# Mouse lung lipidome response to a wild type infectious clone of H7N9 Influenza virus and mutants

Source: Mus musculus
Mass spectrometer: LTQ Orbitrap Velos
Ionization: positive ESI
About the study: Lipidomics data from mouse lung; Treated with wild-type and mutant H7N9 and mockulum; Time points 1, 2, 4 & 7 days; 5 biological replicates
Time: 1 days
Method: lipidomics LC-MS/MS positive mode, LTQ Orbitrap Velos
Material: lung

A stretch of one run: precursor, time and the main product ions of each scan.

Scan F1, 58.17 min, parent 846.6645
183.9999|21.3 564.4227|6.0 575.6411|4.8 639.3750|8.8 640.3449|18.9 641.3591|20.3 660.7716|4.3 661.6968|60.0 663.5815|5.4 705.5768|100.0 723.6145|9.2 783.8542|16.9 786.5344|14.6 787.6569|44.2 788.6588|17.7 789.6147|4.0 790.7672|11.7 801.9077|9.6 803.7091|20.5 810.7723|4.0 828.7355|24.9 829.7981|5.7

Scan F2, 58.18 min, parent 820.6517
184.0138|65.8 506.3778|3.8 521.4679|3.4 635.6893|13.9 677.7382|8.8 678.6466|14.1 679.6149|100.0 680.6102|3.6 697.5682|3.9 739.7831|3.7 757.7646|10.8 759.6644|4.0 760.5654|34.7 761.5946|54.8 762.6912|50.6 775.7343|5.1 776.6614|16.9 777.5565|54.8 778.4924|4.4 790.3179|4.0 802.6141|19.1 803.7974|7.4

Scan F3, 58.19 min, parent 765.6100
124.9994|3.6 184.0725|100.0 185.0761|33.0 186.0769|27.0 187.0804|3.4

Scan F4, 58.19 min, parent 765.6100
184.0031|100.0 185.0053|39.4 185.9921|27.9 187.0055|3.7 624.6085|2.4 722.6046|3.9 747.6973|2.0

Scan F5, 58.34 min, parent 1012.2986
266.9516|7.6 281.0994|37.8 341.0307|18.0 355.0118|61.2 371.2091|12.9 415.1424|14.4 429.1582|96.5 445.0261|20.4 503.1480|82.4 519.1404|7.2 723.4701|5.2 725.2535|6.3 740.9590|5.1 807.8640|4.7 824.8571|5.2 956.5128|7.2 961.9833|12.3 963.1721|100.0 977.3278|43.1 979.9789|7.6 994.0396|20.6 995.1754|9.3

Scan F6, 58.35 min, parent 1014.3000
249.1157|8.1 281.0905|18.8 341.0191|16.4 343.0822|11.5 355.1262|15.3 357.0742|22.7 370.9863|13.6 429.1776|41.4 430.0756|28.7 431.1917|19.0 503.1556|24.2 504.0834|6.1 505.0386|12.4 521.1763|6.6 725.9559|7.4 819.8894|6.7 926.7809|7.7 964.0657|16.4 964.8145|20.9 965.4216|100.0 970.0657|7.5 979.3694|21.8

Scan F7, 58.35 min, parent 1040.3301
267.2439|10.6 281.0891|45.3 282.0906|19.6 326.0573|10.7 341.1239|49.7 341.9950|20.7 355.0966|86.2 356.0931|35.8 371.1275|27.6 372.1667|21.5 429.0543|84.3 430.1598|100.0 445.1850|14.7 446.4797|13.2 503.0459|56.4 504.2292|48.4 630.4726|12.2 682.2454|9.2 725.4995|10.6 964.2644|55.0 978.3921|9.8 997.0516|15.6

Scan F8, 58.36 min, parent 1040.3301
221.1513|4.8 266.8678|7.4 281.0749|34.4 325.0055|10.1 341.0799|33.5 355.0854|57.1 359.1508|5.1 371.1657|10.3 415.1130|4.7 429.0743|100.0 445.2130|29.3 503.1682|95.8 519.0795|7.7 672.7108|3.8 713.0844|3.6 843.8086|3.8 912.8057|4.7 962.5610|11.2 963.3370|46.8 977.2357|30.6 979.9333|6.0 981.7373|5.1

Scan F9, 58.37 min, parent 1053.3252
270.2640|23.9 429.1294|46.6 461.3285|16.7 472.4458|15.1 490.4484|32.3 542.4280|15.7 625.5051|18.8 630.8383|21.3 686.4147|22.0 693.8037|51.5 699.6226|45.0 755.6600|35.6 787.2064|46.3 830.0122|15.2 849.5918|29.2 883.1295|34.1 886.3892|17.7 992.0848|58.1 996.0392|38.1 1008.0485|39.6 1036.2716|100.0 1036.9684|17.1

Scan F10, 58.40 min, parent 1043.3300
265.0066|15.3 281.1165|31.4 282.1248|29.6 341.0948|15.3 343.1704|24.3 355.1123|29.1 356.1632|39.4 357.1283|18.4 371.0840|21.5 429.0269|40.5 430.0449|39.7 431.0685|99.0 432.0816|52.5 445.2851|15.7 447.2469|17.8 503.1376|43.4 504.1023|48.6 505.1372|93.1 506.2245|51.5 966.2640|100.0 980.3848|59.6 1025.1256|29.7

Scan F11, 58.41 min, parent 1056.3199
415.2272|20.0 433.2242|100.0 434.2100|41.1 484.5116|14.9 506.2630|12.9 589.6342|13.2 645.5643|23.9 743.5803|20.4 783.6812|10.3 810.7792|16.4 851.6934|9.5 872.6934|9.7 891.8502|17.2 923.9403|16.9 970.9183|14.9 993.0304|11.7 999.0128|17.5 1011.7412|16.1 1017.8684|10.1 1020.0193|9.6 1038.8660|62.1 1041.2618|14.7

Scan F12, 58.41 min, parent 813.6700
184.0136|100.0 185.0162|16.9 186.0047|6.1 628.5513|6.5 629.5953|4.8 630.6538|2.0 752.4537|4.2 753.5901|30.7 754.5986|18.2 794.7528|7.6 795.7316|19.3

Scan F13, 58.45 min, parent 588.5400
250.2542|2.1 262.1982|66.1 269.3091|2.4 280.3046|4.2 283.1642|2.8 285.2353|2.4 286.1815|6.4 287.1613|3.4 313.3213|14.1 314.3477|24.2 315.2465|24.5 326.3818|4.3 525.4846|3.8 543.4892|2.7 551.5630|2.6 552.4891|3.0 553.5537|44.1 558.5565|12.0 569.7182|2.3 570.5992|100.0 571.5273|37.5

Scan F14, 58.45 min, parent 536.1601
95.0853|2.2 97.1009|3.3 100.1117|2.0 109.1009|2.1 147.0655|3.0 149.0443|56.8 167.0547|14.0 184.0722|2.9 221.0837|11.7 223.0627|10.1 225.0417|4.7 239.0939|6.7 281.0501|69.7 299.0607|100.0 326.9644|6.4 341.0167|8.8 344.9752|23.8 355.0682|2.4 359.0272|12.5 415.0353|41.8

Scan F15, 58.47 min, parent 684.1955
149.0446|43.8 167.0552|10.8 221.0841|47.2 222.0845|10.6 225.0425|41.3 226.0426|8.4 239.0947|23.6 281.0509|13.9 285.0093|26.7 286.0095|8.6 299.0614|19.4 341.0175|65.0 342.0181|29.9 355.0698|58.7 356.0702|29.5 357.0674|7.9 359.0281|100.0 360.0285|47.6 361.0255|13.5 400.9844|12.1 429.0884|34.3 430.0888|23.1

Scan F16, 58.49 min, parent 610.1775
149.0443|15.8 167.0546|3.2 184.0718|2.1 221.0834|27.9 225.0421|2.5 239.0939|12.5 255.2306|7.1 262.2513|3.6 264.2679|2.5 266.9982|3.4 281.0501|13.4 283.2622|39.4 285.0086|29.5 299.0608|17.4 311.2933|6.9 344.9753|5.4 353.2439|2.3 355.0686|100.0 400.9832|10.3 415.0351|10.0 418.9943|7.7

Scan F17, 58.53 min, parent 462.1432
99.0446|5.2 141.0450|11.7 142.0783|6.7 155.0310|6.6 156.1288|4.1 289.1562|8.7 290.0906|11.0 303.1502|7.0 304.1315|9.4 307.1588|5.3 308.2120|4.6 321.2245|2.8 322.2786|3.3 399.0737|5.9 417.2576|5.6 427.2865|2.7 443.3914|10.8 444.4874|21.7 445.1021|100.0 445.9877|2.5

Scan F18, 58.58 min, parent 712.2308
266.2505|100.0 268.2147|3.8 294.3334|30.7 340.9621|4.5 355.1595|3.7 365.2531|3.1 368.3007|4.1 428.4261|4.6 429.1659|39.9 448.3850|4.9 453.5321|9.7 575.4604|4.0 587.6715|7.8 613.7245|3.5 624.7002|4.1 648.7985|4.4 650.0260|4.4 653.6079|11.1 666.4961|6.6 667.5288|13.9 694.1594|14.1 694.7816|8.7

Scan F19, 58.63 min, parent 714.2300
266.3005|20.8 267.2426|18.6 283.2768|100.0 296.3456|8.7 309.3082|64.2 310.0455|6.5 311.2687|13.8 357.1799|6.5 367.4197|6.9 413.2954|5.8 429.1306|15.1 431.1760|22.7 595.1544|9.9 642.6017|6.4 651.2075|14.9 652.6571|5.8 655.5743|10.6 668.9788|16.6 679.0469|6.2 695.7220|17.4 696.6614|29.5 697.7078|14.6

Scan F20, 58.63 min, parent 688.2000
149.0442|41.1 221.0832|32.1 223.0791|24.0 225.0421|29.6 227.0387|19.5 239.0944|16.6 287.0054|23.2 341.0154|17.4 342.0168|17.9 343.0142|59.1 344.0146|21.0 345.0128|23.8 355.0679|20.1 357.0661|60.9 358.0665|22.5 359.0317|32.1 360.0275|34.3 361.0245|100.0 362.0255|44.8 363.0226|46.4 431.0854|33.3 433.0832|23.1

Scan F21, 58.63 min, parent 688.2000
221.0547|2.1 223.0149|2.5 283.0113|2.6 341.0511|4.6 342.0129|5.6 343.0089|14.1 343.9877|6.5 345.1072|7.2 355.0964|6.5 356.0519|6.6 357.0854|17.6 358.0766|6.5 359.0547|9.7 429.1371|15.5 430.1395|24.9 431.0837|100.0 432.0861|56.7 433.0832|84.8 433.8336|2.0 447.2264|3.9 670.9088|3.6 671.7203|4.0

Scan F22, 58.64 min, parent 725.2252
363.2614|24.7 364.3365|59.7 365.3343|17.1 366.2736|5.9 388.3193|5.3 390.4530|11.9 414.2997|9.6 579.6211|10.7 580.6240|9.3 585.6294|28.0 601.6698|93.0 602.5751|66.6 624.9301|6.9 627.6174|13.2 663.5811|7.4 666.7423|17.8 667.6426|17.2 681.5699|19.1 682.5922|35.2 683.5613|100.0 707.8608|5.6 708.6860|18.2

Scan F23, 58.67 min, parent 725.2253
109.0995|8.4 120.9661|12.6 123.8936|6.6 126.1627|7.0 130.9530|7.7 138.9808|6.1 142.0896|6.4 146.9813|100.0 164.0077|19.0 184.0732|8.1 241.9664|5.9 367.2389|6.8 386.2789|6.2 435.3678|6.6 542.4930|13.1 568.3279|11.5 579.5311|26.2 600.5670|14.0 601.5112|18.7 666.7093|7.6 682.4868|16.0 693.2891|7.0

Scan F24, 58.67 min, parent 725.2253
361.3649|6.4 362.2907|10.6 364.2399|31.0 365.2578|24.9 386.3238|3.6 578.7407|4.3 579.6598|5.3 583.7388|2.2 600.6434|20.3 601.5801|100.0 602.5962|3.6 624.4374|8.0 627.5815|13.4 661.9368|2.5 666.5314|10.8 679.6265|3.0 680.5360|10.1 681.5403|30.2 682.5670|22.2 706.5815|8.0 707.5735|11.9

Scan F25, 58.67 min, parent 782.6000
95.0854|4.7 99.1166|3.2 109.1009|3.2 121.1008|3.4 146.9813|16.3 184.0725|100.0 294.3141|3.4 295.3181|3.6 358.3093|6.9 389.3039|29.7 390.3074|60.4 391.3105|40.1 392.2911|8.1 393.2947|11.4 394.2975|5.7 577.5165|6.2 598.5524|3.6 599.4966|15.4 599.5480|12.0 641.5843|76.4 723.4668|6.8 723.5699|7.1

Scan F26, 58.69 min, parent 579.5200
135.0444|11.6 136.0716|10.5 137.1193|9.1 149.0159|8.9 165.1216|7.4 239.1800|43.0 240.1646|43.7 241.1522|15.2 247.1680|19.6 248.1928|25.3 249.2303|12.3 265.2097|77.7 266.1902|100.0 267.2238|37.8 313.2647|17.0 314.2577|26.4 315.3038|14.7 321.3083|11.5 322.2654|19.5 323.2763|11.2 504.5068|7.6 505.4382|13.4

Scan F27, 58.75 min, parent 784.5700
146.9814|100.0 184.0727|67.2 441.2364|4.4 579.5326|49.6 601.5143|94.7 643.5927|8.4 725.5047|66.8 784.5799|42.7

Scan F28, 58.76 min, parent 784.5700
184.0122|2.8 601.5891|15.2 642.7119|5.6 643.6782|19.6 724.8936|16.6 725.5691|100.0 726.3821|4.1

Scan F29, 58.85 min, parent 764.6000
184.0246|100.0 185.0264|25.7 186.0283|10.5

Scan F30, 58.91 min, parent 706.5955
183.9786|100.0 313.2805|3.3 314.2738|2.7 315.3290|3.3 364.3149|4.1 365.3560|6.3 366.2774|2.5 392.2987|11.3 393.3228|22.0 394.2996|14.9 565.6539|43.3 643.6484|3.8 661.7566|6.3 688.0061|2.1 688.6460|13.0

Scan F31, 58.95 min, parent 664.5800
270.2570|2.7 287.1837|4.8 288.2105|6.7 289.2650|4.1 309.2304|6.5 311.3210|6.3 341.2962|21.6 342.2738|43.4 343.2822|25.9 361.2325|3.0 362.3162|6.3 363.2489|5.0 551.3361|3.3 552.3513|14.3 607.4226|12.8 608.4089|95.9 609.2878|2.5 629.5561|22.1 646.6198|16.3 647.5566|100.0 648.4298|2.1

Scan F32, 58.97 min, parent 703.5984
95.0855|2.3 124.9995|2.4 184.0725|100.0 266.2837|3.2 267.2867|2.1 313.2734|3.8 314.2758|4.2 339.2887|25.5 340.2917|27.4 364.2596|3.6 365.2644|3.1

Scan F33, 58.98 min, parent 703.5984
183.9774|34.2 313.2921|3.3 314.2512|2.5 339.3006|22.4 340.2918|28.8 364.2621|100.0 365.2376|81.3 390.2775|15.3 391.2437|14.9 392.2275|2.3 393.3070|2.2 643.5656|4.6 685.5610|46.1 686.5051|4.1

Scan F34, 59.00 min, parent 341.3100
81.1031|19.2 83.1084|12.5 85.0932|8.6 95.0944|28.9 97.0897|28.5 109.0584|21.9 111.1146|16.9 123.0707|19.8 125.0828|5.8 135.0289|3.8 137.0723|14.4 151.0896|7.9 165.1252|5.4 193.1886|3.6 248.2199|6.9 249.2493|17.7 265.2646|6.6 266.2628|14.1 267.2495|56.1 281.2168|5.3 285.2996|100.0 323.2935|6.1

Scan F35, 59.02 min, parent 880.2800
163.0601|5.0 223.0630|3.1 237.0785|100.0 238.0790|26.1 239.0750|24.0 311.0977|5.3 312.0979|2.5 313.0946|2.2

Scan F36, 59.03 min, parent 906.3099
301.9656|7.1 341.0668|10.2 355.1808|13.1 429.1365|41.6 504.2871|10.9 505.3873|6.5 506.4705|13.2 545.6958|10.3 588.5480|7.7 646.7415|7.5 732.1447|7.6 785.7476|6.9 810.6422|8.8 821.7897|16.3 824.6968|40.6 829.1859|100.0 843.7997|14.7 845.6520|13.3 846.6449|18.5 847.6646|9.4 887.9734|12.0 888.8289|32.9

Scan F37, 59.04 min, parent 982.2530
250.8982|7.8 266.9752|25.9 281.0485|64.6 297.0789|7.0 324.9999|15.6 341.0269|52.8 355.0481|67.0 371.1068|100.0 415.2675|7.3 429.0514|70.6 429.9788|7.2 431.2617|12.2 433.2617|68.3 445.1065|90.4 503.1564|14.5 519.2891|27.9 571.4795|6.7 835.6823|8.7 836.8094|8.7 949.9948|6.3 963.9534|12.7 964.8572|15.7

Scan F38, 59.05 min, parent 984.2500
266.9560|48.5 281.0050|59.8 297.1729|20.2 341.0890|58.6 355.1425|79.0 356.0804|78.8 357.1278|47.2 371.1036|74.2 372.0912|45.6 429.0728|64.0 430.0428|70.1 431.2040|63.5 432.0426|20.6 445.0813|100.0 446.0720|38.3 447.1163|49.8 505.2648|38.0 521.1270|37.1 895.8921|38.5 941.8071|26.6 965.8037|40.9 966.9794|23.5

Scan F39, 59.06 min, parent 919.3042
465.2063|17.7 560.5519|15.1 562.5045|23.2 575.5471|47.8 585.5038|38.2 586.5283|38.9 588.4697|13.3 734.7643|16.3 757.6602|33.7 767.6770|13.6 808.7634|14.6 819.7355|14.5 833.7100|12.7 834.6185|100.0 837.7533|34.5 841.4873|15.9 859.5736|59.9 861.8569|29.2 882.8470|19.0 883.7627|22.2 900.9309|48.3 901.8866|54.4

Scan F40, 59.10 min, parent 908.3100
237.0744|24.2 355.1524|19.3 429.1850|13.2 430.2204|20.2 431.1475|31.2 505.1680|16.2 506.6075|13.4 592.4908|13.0 725.6833|15.3 813.6385|14.2 825.6552|19.8 826.6517|23.8 830.7214|27.7 831.3522|100.0 844.8519|14.5 847.6572|19.7 848.4987|18.4 849.6199|41.4 862.6385|14.5 890.0336|64.6 890.7811|56.1 891.5642|21.8

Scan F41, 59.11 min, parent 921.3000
370.2090|6.5 399.2991|8.9 441.3082|6.5 557.5309|10.7 577.6516|11.9 587.4669|8.0 603.4710|15.3 635.4071|8.2 642.6819|9.8 714.8428|6.6 736.9019|14.4 810.7089|100.0 811.3595|13.2 829.6265|9.6 831.7759|10.9 836.8020|82.2 847.7798|10.1 849.6829|13.5 858.9901|8.0 902.9189|6.3 903.8361|37.0 904.6866|9.5

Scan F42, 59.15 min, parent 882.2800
163.0595|4.8 223.0638|3.5 237.0785|100.0 238.0790|43.7 239.0751|57.3 240.0760|11.0 241.0718|3.1 311.0959|4.0 312.0977|2.7 313.0948|4.6

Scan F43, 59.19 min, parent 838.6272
184.0275|75.0 651.6116|3.1 652.6351|5.7 653.5942|100.0 654.6006|10.3 655.6265|3.8 697.7036|2.3 756.6412|7.1 761.5221|2.4 777.6781|6.6 778.6388|64.8 779.6415|25.8 780.6464|13.7 791.6600|5.4 820.8269|3.0

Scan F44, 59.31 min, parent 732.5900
184.0294|38.6 339.3502|3.4 340.3078|5.8 341.3227|3.4 364.2587|11.4 365.2666|16.3 366.2537|8.7 367.3323|3.2 368.3342|6.1 369.3299|3.6 392.3304|15.7 393.3236|24.0 394.3116|16.2 591.5994|100.0 592.2609|3.8 714.6487|12.4

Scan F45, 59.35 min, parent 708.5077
184.0724|20.0 185.0763|4.3 186.0767|2.0 439.2015|5.2 495.2640|72.6 551.3262|100.0 607.3889|54.2 663.4501|11.2

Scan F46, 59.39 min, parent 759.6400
183.9967|100.0 185.0058|3.3 391.3389|3.2 392.3699|2.8 463.2892|3.5 491.3172|2.3 618.5558|21.9 639.6471|2.2 661.5845|13.3 700.6002|3.3 741.6764|17.0

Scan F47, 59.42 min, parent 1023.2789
449.1304|19.4 613.4158|26.7 645.5304|20.0 679.8069|14.9 720.9587|19.3 737.6359|24.8 741.6633|26.4 774.6504|18.9 799.6886|16.1 811.5649|22.7 812.7700|17.2 817.6562|15.8 818.6187|17.2 875.7886|17.4 936.9985|14.8 939.6370|24.8 961.2621|15.9 964.8975|24.1 965.6606|21.5 988.9949|18.5 1005.9220|65.6 1006.9390|100.0

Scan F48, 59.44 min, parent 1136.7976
530.4561|3.0 614.8474|2.5 632.7146|32.8 650.7999|13.4 784.6571|2.6 794.7882|11.3 810.7876|2.8 944.2219|3.1 956.8507|6.4 974.8546|7.1 1035.4120|2.5 1048.9122|2.3 1062.6600|2.2 1073.7988|2.8 1076.7632|3.2 1078.7894|4.7 1092.1171|2.6 1101.4731|2.9 1107.7744|2.3 1118.8417|100.0 1119.8400|3.9

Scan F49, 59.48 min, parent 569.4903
159.1370|6.9 171.1608|6.9 173.1122|6.2 175.1902|8.3 177.1954|7.3 189.2003|6.6 191.1506|7.0 201.2082|6.5 211.2007|4.4 215.1700|42.9 267.2221|90.8 285.2037|89.2 303.2712|9.2 403.3125|4.1 495.2927|6.4 506.5777|6.0 509.2116|5.2 511.5117|6.4 513.4798|19.1 524.3545|18.4 551.5765|100.0 552.5057|7.7

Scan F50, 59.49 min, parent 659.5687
319.2253|14.1 336.2782|35.3 342.9583|7.1 377.4450|10.5 469.2855|8.2 503.5265|8.3 529.4700|12.1 547.3061|15.5 557.6255|7.9 561.4715|13.8 569.7593|9.2 571.5209|9.2 585.6036|10.2 599.4229|25.4 601.5203|18.9 613.5723|7.8 615.9164|7.7 617.7618|8.8 627.5413|7.3 640.6979|10.7 641.6848|100.0 642.6401|28.7

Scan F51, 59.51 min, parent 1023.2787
657.5120|28.6 690.5402|21.6 716.4464|20.4 727.6023|38.5 742.6073|22.5 755.3711|34.1 799.0361|20.2 811.8413|20.1 824.7643|19.8 836.6389|22.7 840.8210|20.4 860.7279|37.3 896.0074|27.8 933.7732|20.0 938.7631|29.4 962.8573|44.2 963.8320|41.6 965.9547|24.8 979.5143|37.2 1004.9675|80.0 1005.9178|100.0 1006.7399|26.0

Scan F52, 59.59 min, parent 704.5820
184.0011|2.0 392.2631|6.4 393.2747|7.2 406.3062|2.3 407.3206|20.7 408.3020|28.3 409.2773|3.1 410.3055|3.0 564.5740|3.0 599.5449|4.5 600.5183|40.3 670.6063|5.5 687.6812|5.7 688.5795|100.0

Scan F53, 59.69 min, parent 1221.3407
281.1573|32.0 283.2130|30.4 445.3205|41.7 503.0171|27.5 627.8329|100.0 649.4558|33.6 688.6880|28.4 692.6294|22.9 754.7736|34.1 796.8567|45.8 810.7877|28.3 849.1655|90.9 914.9711|29.4 1029.6694|89.6 1117.7943|35.1 1160.2397|46.0 1163.1530|55.3 1170.8723|23.6 1176.7582|58.1 1186.9596|38.9 1187.6166|66.9 1204.1147|81.6

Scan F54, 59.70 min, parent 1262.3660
312.2352|10.9 522.5608|21.6 537.3902|13.4 543.3622|9.2 547.2388|12.5 650.4506|8.5 665.0930|14.6 682.4227|29.6 713.6886|11.3 770.4672|14.5 814.3112|15.7 878.3741|15.0 957.9678|21.9 1037.0227|24.1 1125.9153|19.3 1179.1469|12.4 1203.9597|15.3 1205.3108|17.6 1206.8531|17.0 1228.1503|9.8 1244.9736|100.0 1246.0945|38.3

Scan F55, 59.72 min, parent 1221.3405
280.9957|19.5 282.0310|33.4 325.0874|7.0 355.2642|12.2 355.9254|10.7 381.1578|7.2 395.2819|13.8 415.1036|9.3 429.0084|11.5 430.0968|30.2 503.1929|21.9 504.1370|22.4 662.6081|8.4 773.7749|13.1 793.0420|27.0 887.4968|12.0 939.2687|12.1 947.9955|11.7 1086.2588|8.4 1170.1659|16.1 1185.0552|4.4 1186.4114|100.0

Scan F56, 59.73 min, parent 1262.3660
293.1494|4.9 582.7725|16.3 636.2177|16.0 806.5031|14.8 851.7749|43.3 872.5944|21.3 959.7723|13.2 970.9423|24.1 1135.8574|8.6 1201.1302|42.4 1202.8590|36.8 1243.9807|62.3 1244.8505|100.0

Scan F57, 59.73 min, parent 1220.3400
355.0264|32.5 429.2797|55.1 445.2121|22.9 459.3648|16.9 503.3363|21.1 519.3855|9.8 573.5540|12.4 623.8257|12.8 635.5350|17.6 694.6339|9.4 725.2599|32.2 741.3859|16.8 798.6655|9.2 811.6357|14.2 842.1520|10.1 846.7388|12.4 918.7291|12.3 1028.8162|12.4 1040.6604|17.8 1150.5864|11.1 1184.5720|100.0 1185.3362|48.9

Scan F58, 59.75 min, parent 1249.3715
251.0156|17.7 251.9012|16.6 281.0503|53.0 283.0107|16.3 296.9419|21.8 326.1111|18.1 341.1350|40.6 342.1174|19.8 355.1369|54.7 357.3315|48.2 372.2459|15.5 429.2738|66.7 430.1875|57.8 431.1378|62.9 503.2463|43.0 505.2491|18.7 521.0806|28.3 839.3407|13.6 875.1157|26.3 1187.2296|100.0 1189.8668|15.2 1190.9644|20.7

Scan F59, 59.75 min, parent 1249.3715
265.0248|17.9 267.0092|19.0 281.0601|24.3 282.0602|32.3 327.1175|20.5 341.0174|61.8 355.0572|84.2 356.2890|25.8 371.2301|17.7 416.2586|13.2 429.2558|65.0 430.1945|63.3 503.2533|100.0 504.2027|60.9 523.2033|15.1 587.1029|13.8 624.8672|12.9 724.5686|25.7 756.7837|21.8 966.0830|19.8 1185.2994|47.6 1186.2455|77.8

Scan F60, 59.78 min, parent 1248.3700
281.0602|44.4 324.9971|13.8 327.0464|12.0 341.0765|30.1 355.0677|56.8 369.2291|10.2 371.0979|26.3 429.0583|100.0 445.2153|26.7 503.1271|90.1 644.3973|8.3 651.1876|11.3 794.8383|5.7 811.7189|14.9 916.8409|8.0 963.0585|6.4 987.0848|8.7 1184.4764|31.0 1185.3634|46.6 1186.2026|6.2 1201.9956|15.8 1229.5410|6.4

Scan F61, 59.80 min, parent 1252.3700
282.1345|15.3 283.1468|24.9 343.1035|18.1 343.9232|18.8 355.0863|14.6 356.1154|29.0 357.1946|43.0 372.8796|19.2 429.1366|60.0 429.9572|18.3 431.1534|44.9 444.9511|28.6 448.3911|21.0 504.3835|18.1 521.2571|22.0 926.5587|14.4 963.9180|13.5 1097.3733|13.8 1119.0798|21.7 1188.4844|34.3 1189.4806|100.0 1205.7603|16.4

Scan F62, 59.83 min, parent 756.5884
337.3112|10.7 364.2888|31.4 365.3093|20.7 367.3645|28.8 388.2726|2.3 390.3094|100.0 390.9700|5.2 392.3029|63.6 393.3435|15.2 418.3300|7.3 420.3380|54.9 573.5464|13.3 615.6173|16.3 696.9060|4.7 697.5303|99.6 698.1914|3.9 712.5713|4.2 738.6393|33.8

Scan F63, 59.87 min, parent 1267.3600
457.2665|44.3 495.7152|21.7 526.4380|43.0 574.5587|41.7 670.8335|32.8 784.6292|28.1 803.8527|35.5 811.8497|33.2 824.5798|52.2 836.8248|28.5 965.1648|30.7 968.6477|41.0 985.7333|33.7 1007.7531|30.6 1092.9948|54.8 1156.7512|21.6 1167.7407|20.9 1182.6189|41.4 1211.1591|40.4 1238.0087|34.9 1249.1823|24.7 1250.2429|100.0
